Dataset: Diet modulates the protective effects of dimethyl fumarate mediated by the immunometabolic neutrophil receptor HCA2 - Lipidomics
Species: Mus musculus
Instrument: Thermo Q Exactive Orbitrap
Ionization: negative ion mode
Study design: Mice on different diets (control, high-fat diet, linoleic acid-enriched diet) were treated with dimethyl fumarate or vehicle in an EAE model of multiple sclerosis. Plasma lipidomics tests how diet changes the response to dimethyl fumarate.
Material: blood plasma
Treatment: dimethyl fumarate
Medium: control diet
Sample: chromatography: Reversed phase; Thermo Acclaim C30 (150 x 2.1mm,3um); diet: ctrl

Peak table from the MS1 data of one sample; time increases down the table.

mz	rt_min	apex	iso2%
634.8894	28.18	4.0e4	-
722.4316	29.19	4.5e4	-
638.8224	30.05	4.9e4	-
840.8723	30.80	4.0e4	-
662.4182	30.99	4.1e4	-
557.8347	31.01	8.7e4	-
624.8046	31.01	6.5e4	-
742.4891	31.17	1.3e5	-
679.3976	31.17	4.3e4	-
733.4634	31.19	8.1e4	-
507.8764	31.19	4.4e4	-
793.8392	32.21	3.9e4	-
789.5260	32.63	4.2e4	-
1665.9619	32.65	6.6e4	-
1565.9625	32.65	4.8e4	-
910.7722	32.84	4.4e4	-
793.8391	33.18	3.9e4	-
743.4921	33.20	7.3e4	-
774.7975	33.20	4.3e4	-
854.6144	33.22	4.2e4	-
788.5227	33.91	7.4e4	-
657.8670	33.91	5.3e4	-
704.4288	33.93	1.8e5	-
732.4602	33.93	1.3e5	-
677.4002	33.93	1.1e5	-
770.5203	33.93	9.9e4	-
678.3946	33.93	9.5e4	-
694.4000	33.93	5.9e4	-
638.3370	33.93	5.0e4	-
756.5045	33.93	4.0e4	-
760.4914	33.95	9.6e4	-
798.5518	33.95	6.9e4	-
569.8546	34.16	5.3e4	-
599.8815	34.16	4.0e4	-
826.5837	34.33	5.4e4	-
734.4583	34.33	5.0e4	-
718.4807	34.33	4.8e4	-
575.8642	34.36	5.1e4	-
690.4492	34.51	5.6e4	-
570.8339	34.51	4.6e4	-
